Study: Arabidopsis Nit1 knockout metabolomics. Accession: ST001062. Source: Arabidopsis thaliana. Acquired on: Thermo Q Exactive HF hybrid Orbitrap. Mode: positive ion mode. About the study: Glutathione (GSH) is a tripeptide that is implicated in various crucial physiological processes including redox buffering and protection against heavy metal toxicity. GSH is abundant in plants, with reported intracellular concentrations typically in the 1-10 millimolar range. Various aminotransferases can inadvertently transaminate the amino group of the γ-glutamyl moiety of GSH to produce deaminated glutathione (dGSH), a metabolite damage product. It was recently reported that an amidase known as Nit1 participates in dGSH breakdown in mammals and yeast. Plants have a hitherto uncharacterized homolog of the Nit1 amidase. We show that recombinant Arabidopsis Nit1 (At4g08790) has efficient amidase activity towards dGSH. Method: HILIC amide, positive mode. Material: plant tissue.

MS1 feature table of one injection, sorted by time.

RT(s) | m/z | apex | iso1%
522 | 114.055 | 1.5e6 | -
522 | 133.097 | 1.4e6 | -
522 | 216.057 | 9.7e5 | -
522 | 160.074 | 8.7e5 | -
522 | 215.062 | 8.5e5 | -
522 | 130.098 | 8.2e5 | -
522 | 158.093 | 6.7e5 | -
522 | 368.734 | 5.2e5 | -
522 | 220.067 | 5.1e5 | -
522 | 373.181 | 3.7e6 | -
522 | 70.065 | 2.1e6 | -
522 | 177.087 | 6.3e5 | -
523 | 203.053 | 7.2e5 | -
523 | 180.160 | 5.8e5 | -
524 | 118.086 | 3.0e6 | -
524 | 74.097 | 2.3e6 | -
524 | 148.080 | 1.4e6 | -
524 | 441.156 | 1.2e6 | -
524 | 453.148 | 1.0e6 | -
524 | 224.113 | 8.1e5 | -
524 | 391.159 | 5.9e5 | -
524 | 288.203 | 4.9e5 | -
525 | 171.149 | 1.1e6 | 12
525 | 164.092 | 7.8e5 | -
525 | 431.120 | 7.3e5 | 10
525 | 453.102 | 6.1e5 | -
525 | 238.045 | 3.2e6 | 7
525 | 254.019 | 1.1e6 | -
526 | 118.086 | 2.7e6 | 8
526 | 102.055 | 2.6e6 | -
526 | 280.085 | 8.8e5 | 14
526 | 301.170 | 7.4e5 | 8
526 | 315.101 | 5.2e5 | -
526 | 169.059 | 9.9e5 | -
526 | 302.028 | 7.7e5 | -
526 | 84.045 | 3.3e6 | -
526 | 286.054 | 1.8e6 | 10
526 | 333.177 | 6.9e5 | -
527 | 118.086 | 3.1e6 | -
527 | 381.080 | 1.9e6 | 12
527 | 221.113 | 1.8e6 | -
527 | 347.085 | 7.8e5 | -
527 | 321.130 | 4.5e6 | 13
527 | 365.106 | 4.1e6 | 14
527 | 293.085 | 2.3e6 | -
527 | 114.103 | 1.6e6 | -
527 | 331.111 | 1.1e6 | -
527 | 246.061 | 1.1e6 | 9
527 | 172.072 | 8.4e5 | -
527 | 291.069 | 6.4e5 | -
527 | 490.177 | 5.1e5 | -
528 | 88.076 | 4.3e6 | 6
528 | 360.151 | 2.3e6 | 15
528 | 72.081 | 2.3e6 | -
529 | 131.542 | 1.1e6 | -
529 | 189.173 | 8.6e5 | -
530 | 60.056 | 2.7e6 | -
530 | 97.076 | 2.4e6 | -
530 | 130.717 | 1.7e6 | -
530 | 153.111 | 1.3e6 | -
530 | 248.208 | 1.1e6 | -
530 | 115.100 | 1.1e6 | -
530 | 131.544 | 1.6e6 | -
530 | 66.068 | 1.6e6 | -
530 | 129.314 | 1.5e6 | -
530 | 130.716 | 1.4e6 | -
530 | 359.229 | 6.4e5 | -
530 | 577.469 | 4.9e5 | -
530 | 163.133 | 2.6e6 | -
530 | 132.983 | 1.6e6 | -
530 | 77.039 | 7.7e5 | -
532 | 129.315 | 5.1e5 | -
532 | 187.144 | 2.3e6 | 10
532 | 77.039 | 5.2e5 | -
533 | 214.078 | 7.4e5 | -
533 | 214.102 | 6.4e5 | -
534 | 88.076 | 4.5e6 | 6
534 | 74.097 | 2.4e6 | -
534 | 146.165 | 2.2e6 | 6
534 | 365.106 | 1.3e6 | 10
534 | 172.072 | 1.2e6 | -
534 | 170.118 | 7.0e5 | -
535 | 118.086 | 3.2e6 | -
535 | 144.982 | 6.2e5 | -
535 | 367.122 | 1.2e6 | 15
535 | 233.186 | 5.2e5 | -
536 | 348.071 | 2.4e6 | 10
536 | 482.108 | 8.6e5 | 20
536 | 176.103 | 7.1e5 | -
536 | 301.115 | 8.4e5 | -
536 | 310.113 | 6.2e5 | -
536 | 214.080 | 7.5e5 | -
537 | 219.171 | 2.0e6 | 9
537 | 289.224 | 7.7e5 | 13
537 | 157.134 | 7.0e5 | -
537 | 156.150 | 6.3e5 | 9
538 | 170.093 | 2.0e6 | 11
538 | 193.132 | 1.1e6 | 14
538 | 260.197 | 5.9e5 | 16
538 | 337.125 | 5.4e5 | -
538 | 615.176 | 3.7e6 | 31
538 | 77.021 | 1.6e6 | -
538 | 179.049 | 9.0e5 | -
539 | 346.047 | 2.9e6 | -
539 | 258.110 | 1.5e6 | 8
539 | 637.158 | 9.9e5 | 24
539 | 236.648 | 7.8e5 | 17
539 | 156.113 | 7.1e5 | -
541 | 206.152 | 2.6e6 | 17
541 | 231.098 | 6.2e5 | -
541 | 74.097 | 2.1e6 | -
541 | 188.151 | 1.5e6 | -
541 | 365.106 | 1.1e6 | 15
541 | 360.151 | 9.8e5 | -
541 | 325.044 | 9.0e5 | 10
541 | 381.080 | 5.3e5 | -
543 | 266.075 | 4.1e6 | 9
543 | 282.049 | 1.3e6 | 11
544 | 369.250 | 3.1e6 | 19
544 | 74.097 | 2.0e6 | -
544 | 118.065 | 1.8e6 | -
544 | 233.655 | 1.1e6 | 26
544 | 188.140 | 1.2e6 | -
544 | 296.161 | 7.8e5 | -
545 | 163.071 | 5.2e5 | -
545 | 343.234 | 1.2e6 | 17
546 | 172.121 | 2.1e6 | 18
546 | 77.039 | 6.6e5 | -
546 | 219.145 | 2.4e6 | 6
546 | 203.114 | 1.2e6 | -
546 | 204.171 | 5.2e5 | -
547 | 261.059 | 2.3e6 | 10
547 | 74.024 | 2.0e6 | 8
547 | 277.032 | 8.1e5 | -
547 | 205.082 | 6.2e5 | -
547 | 208.100 | 5.8e5 | -
547 | 133.061 | 1.9e6 | -
547 | 74.097 | 1.8e6 | -
547 | 84.045 | 1.6e6 | -
547 | 170.058 | 1.5e6 | -
547 | 91.058 | 1.3e6 | -
547 | 136.057 | 8.5e5 | -
547 | 119.053 | 8.1e5 | -
547 | 295.114 | 5.4e5 | -
548 | 252.108 | 4.0e6 | 11
548 | 365.106 | 1.1e6 | 12
548 | 177.087 | 6.9e5 | -
548 | 381.080 | 5.7e5 | -
548 | 130.086 | 4.0e6 | 8
548 | 270.101 | 3.2e6 | 10
548 | 274.090 | 2.8e6 | 13
548 | 276.119 | 1.6e6 | -
548 | 106.050 | 8.3e5 | -
548 | 290.064 | 7.1e5 | -
548 | 263.088 | 6.8e5 | -
548 | 159.046 | 6.6e5 | -
548 | 172.001 | 6.3e5 | -
548 | 219.048 | 5.9e5 | -
548 | 84.081 | 1.6e6 | -
548 | 178.009 | 1.1e6 | -
549 | 190.158 | 3.1e6 | -
549 | 316.052 | 1.9e6 | -
549 | 304.151 | 1.7e6 | -
549 | 186.021 | 6.2e5 | -
549 | 192.379 | 6.1e5 | -
549 | 309.130 | 3.5e6 | 14
549 | 331.112 | 1.5e6 | -
549 | 89.107 | 8.6e5 | -
550 | 74.097 | 2.0e6 | -
550 | 238.038 | 5.2e5 | -
550 | 123.594 | 1.5e6 | -
550 | 274.188 | 1.1e6 | -
550 | 244.166 | 1.0e6 | -
550 | 205.155 | 9.0e5 | -
550 | 144.982 | 5.1e5 | -
551 | 189.170 | 3.8e6 | 8
551 | 455.117 | 3.1e6 | 19
551 | 118.065 | 1.9e6 | -
551 | 102.055 | 1.3e6 | -
551 | 219.146 | 9.3e5 | -
551 | 434.187 | 3.2e6 | 16
551 | 550.199 | 3.0e6 | 25
551 | 417.161 | 9.8e5 | -
552 | 255.108 | 6.7e5 | -
552 | 276.119 | 1.5e6 | 10
552 | 462.219 | 8.4e5 | 16
552 | 622.209 | 5.0e5 | -
553 | 256.085 | 1.5e6 | 4
553 | 317.219 | 5.7e5 | -
553 | 184.028 | 5.3e5 | -
553 | 189.135 | 3.1e6 | 7
553 | 174.076 | 2.1e6 | 7
553 | 360.070 | 9.4e5 | -
553 | 128.071 | 6.0e5 | -
553 | 184.062 | 5.4e5 | -
554 | 130.086 | 1.4e6 | -
554 | 118.065 | 1.9e6 | -
554 | 344.195 | 1.6e6 | 14
554 | 304.033 | 7.8e5 | -
554 | 275.208 | 6.3e5 | -
555 | 72.081 | 2.3e6 | -
555 | 497.148 | 5.5e5 | -
555 | 125.000 | 5.3e5 | -
555 | 206.056 | 2.8e6 | 7
555 | 275.135 | 2.4e6 | -
556 | 358.186 | 1.6e6 | 10
556 | 431.262 | 1.1e6 | 20
556 | 222.029 | 8.2e5 | -
556 | 257.197 | 7.1e5 | -
557 | 214.078 | 7.8e5 | -
557 | 157.074 | 7.4e5 | -
557 | 110.071 | 4.6e6 | -
557 | 178.059 | 8.8e5 | -
558 | 389.122 | 8.1e5 | -
558 | 487.099 | 5.3e5 | -
558 | 189.171 | 5.2e5 | -
559 | 74.097 | 2.2e6 | -
559 | 165.074 | 1.3e6 | -
559 | 74.060 | 1.2e6 | -
559 | 327.141 | 7.5e5 | -
559 | 347.140 | 3.4e6 | 12
559 | 84.045 | 1.4e6 | -
560 | 118.065 | 1.8e6 | 12
562 | 343.124 | 3.2e6 | 12
562 | 476.162 | 2.6e6 | 17
562 | 707.223 | 1.1e6 | 29
562 | 184.065 | 9.5e5 | -
562 | 181.071 | 7.1e5 | -
562 | 381.080 | 1.8e6 | -
562 | 548.172 | 1.8e6 | 18
562 | 388.182 | 1.8e6 | 14
562 | 147.077 | 1.5e6 | -
562 | 184.064 | 1.0e6 | -
562 | 184.086 | 5.2e5 | -
562 | 304.151 | 5.1e5 | -
563 | 184.083 | 8.9e5 | -
563 | 163.133 | 2.4e6 | -
564 | 187.126 | 5.9e5 | -
564 | 176.116 | 3.7e6 | -
564 | 349.231 | 2.9e6 | 11
564 | 130.098 | 8.7e5 | -
564 | 158.093 | 5.3e5 | -
565 | 197.101 | 1.0e6 | -
565 | 205.130 | 8.4e5 | -
565 | 88.076 | 4.3e6 | -
567 | 118.086 | 3.6e6 | -
567 | 368.143 | 6.0e5 | -
567 | 522.204 | 2.0e6 | 22
567 | 214.102 | 8.4e5 | -
567 | 184.083 | 7.2e5 | -
567 | 184.066 | 6.1e5 | -
567 | 710.225 | 4.9e5 | 9
568 | 527.159 | 2.3e6 | 21
568 | 84.045 | 1.2e6 | -
568 | 98.060 | 6.1e5 | -
569 | 84.081 | 1.1e6 | -
569 | 779.770 | 9.5e5 | 170
569 | 118.065 | 1.7e6 | -
569 | 779.936 | 1.2e6 | -
569 | 780.269 | 7.6e5 | -
569 | 109.029 | 1.1e6 | -
569 | 129.102 | 8.6e5 | -
569 | 330.179 | 8.0e5 | -
569 | 169.095 | 6.8e5 | -
570 | 102.055 | 3.0e6 | -
570 | 283.019 | 6.8e5 | -
570 | 244.093 | 4.0e6 | 9
570 | 134.045 | 2.0e6 | -
571 | 411.272 | 4.4e6 | 20
571 | 88.076 | 4.2e6 | -
571 | 293.234 | 6.4e5 | 21
572 | 214.080 | 8.0e5 | -
572 | 214.101 | 6.6e5 | -
572 | 115.087 | 2.8e6 | 5
572 | 316.164 | 5.4e5 | -
572 | 70.065 | 5.0e5 | -
573 | 102.055 | 2.0e6 | -
573 | 203.103 | 1.5e6 | 10
573 | 301.224 | 1.2e6 | 17
574 | 146.165 | 3.6e6 | -
574 | 118.065 | 1.6e6 | -
574 | 88.076 | 4.0e6 | -
575 | 118.086 | 3.3e6 | -
575 | 264.192 | 6.5e5 | -
575 | 163.133 | 2.1e6 | -
575 | 147.077 | 1.9e6 | -
576 | 130.050 | 1.7e6 | 9
576 | 204.134 | 1.1e6 | 7
576 | 293.182 | 9.7e5 | 11
577 | 260.053 | 1.4e6 | 10
577 | 296.030 | 6.7e5 | -
577 | 276.167 | 6.9e5 | -
577 | 118.086 | 3.2e6 | 7
577 | 130.050 | 1.8e6 | 8
577 | 216.207 | 5.7e5 | -
578 | 84.045 | 1.1e6 | 6
579 | 118.065 | 1.8e6 | -
579 | 304.187 | 1.2e6 | 13
579 | 250.094 | 8.6e5 | 13
579 | 136.062 | 5.4e5 | -
579 | 99.784 | 5.1e5 | -
579 | 365.106 | 1.7e6 | 17
579 | 360.151 | 1.1e6 | 14
579 | 262.104 | 8.9e5 | -
579 | 298.097 | 5.1e5 | 7
580 | 102.128 | 6.7e5 | -
581 | 211.065 | 8.9e5 | 13
582 | 74.097 | 2.2e6 | -
582 | 130.050 | 1.7e6 | -
582 | 184.986 | 7.1e5 | -
582 | 302.117 | 5.5e5 | 13
583 | 204.135 | 5.8e5 | -
583 | 276.156 | 5.8e5 | -
584 | 259.148 | 5.4e5 | -
585 | 214.102 | 7.2e5 | -
585 | 216.095 | 5.6e5 | 5
585 | 379.085 | 2.0e6 | 14
585 | 102.055 | 1.2e6 | -
585 | 337.172 | 7.1e5 | 12
586 | 118.086 | 3.5e6 | -
586 | 374.130 | 3.3e6 | 12
586 | 102.128 | 7.1e5 | -
586 | 279.155 | 4.9e5 | 15
586 | 88.076 | 4.2e6 | -
586 | 502.117 | 3.6e6 | 17
586 | 130.050 | 1.8e6 | -
586 | 277.140 | 1.3e6 | 14
586 | 84.045 | 1.2e6 | -
586 | 524.099 | 8.8e5 | 21
588 | 263.088 | 6.5e5 | -
588 | 664.117 | 2.2e6 | 23
588 | 261.037 | 6.8e5 | -
588 | 225.016 | 5.7e5 | -
588 | 243.027 | 5.3e5 | -
588 | 127.039 | 5.3e5 | -
589 | 123.055 | 1.6e6 | -
589 | 243.218 | 7.5e5 | -
590 | 129.139 | 2.9e6 | 9
590 | 160.181 | 9.5e5 | -
590 | 83.536 | 3.0e6 | -
590 | 403.049 | 1.5e6 | -
590 | 471.024 | 9.1e5 | -
590 | 286.959 | 3.4e6 | -
590 | 200.973 | 2.7e6 | -
590 | 410.924 | 2.1e6 | -
590 | 296.943 | 1.8e6 | -
590 | 72.081 | 1.5e6 | -
590 | 287.960 | 1.4e6 | -
590 | 86.993 | 1.4e6 | 14
590 | 324.213 | 1.3e6 | -
590 | 100.024 | 1.2e6 | 15
590 | 245.995 | 9.5e5 | -
590 | 316.951 | 9.1e5 | -
590 | 112.112 | 8.2e5 | -
590 | 241.016 | 7.1e5 | -
590 | 202.971 | 7.1e5 | -
590 | 83.015 | 5.9e5 | -
590 | 524.904 | 5.3e5 | -
590 | 638.884 | 5.2e5 | -
590 | 147.162 | 4.9e5 | -
591 | 357.977 | 4.6e6 | 33
591 | 424.956 | 4.5e6 | -
591 | 338.971 | 3.9e6 | -
591 | 95.044 | 3.8e6 | -
591 | 339.967 | 3.6e6 | 31
591 | 171.044 | 2.9e6 | -
591 | 379.998 | 2.7e6 | -
591 | 400.939 | 2.7e6 | -
591 | 170.046 | 2.4e6 | -
591 | 380.993 | 2.4e6 | 41
591 | 268.948 | 2.3e6 | -
591 | 314.954 | 2.2e6 | -
591 | 73.532 | 1.9e6 | -
591 | 310.976 | 1.8e6 | -
591 | 103.050 | 1.7e6 | -
591 | 68.982 | 1.7e6 | -
591 | 402.937 | 1.7e6 | 38
591 | 94.547 | 1.6e6 | -
591 | 401.940 | 1.5e6 | -
591 | 194.060 | 1.3e6 | -
591 | 382.929 | 1.3e6 | -
591 | 412.921 | 1.2e6 | 38
591 | 193.063 | 1.0e6 | -
591 | 582.894 | 1.0e6 | -
591 | 269.949 | 9.9e5 | -
591 | 537.936 | 9.9e5 | -
591 | 66.252 | 9.2e5 | -
591 | 516.918 | 8.8e5 | 51
591 | 328.986 | 8.8e5 | -
591 | 468.914 | 8.8e5 | -
591 | 451.950 | 8.3e5 | -
591 | 329.982 | 8.2e5 | -
591 | 298.941 | 7.5e5 | -
591 | 497.910 | 7.4e5 | -
591 | 470.912 | 7.1e5 | 33
591 | 333.965 | 7.0e5 | -
591 | 469.915 | 6.8e5 | -
591 | 132.014 | 6.6e5 | -
591 | 538.937 | 6.1e5 | -
591 | 585.893 | 6.1e5 | -
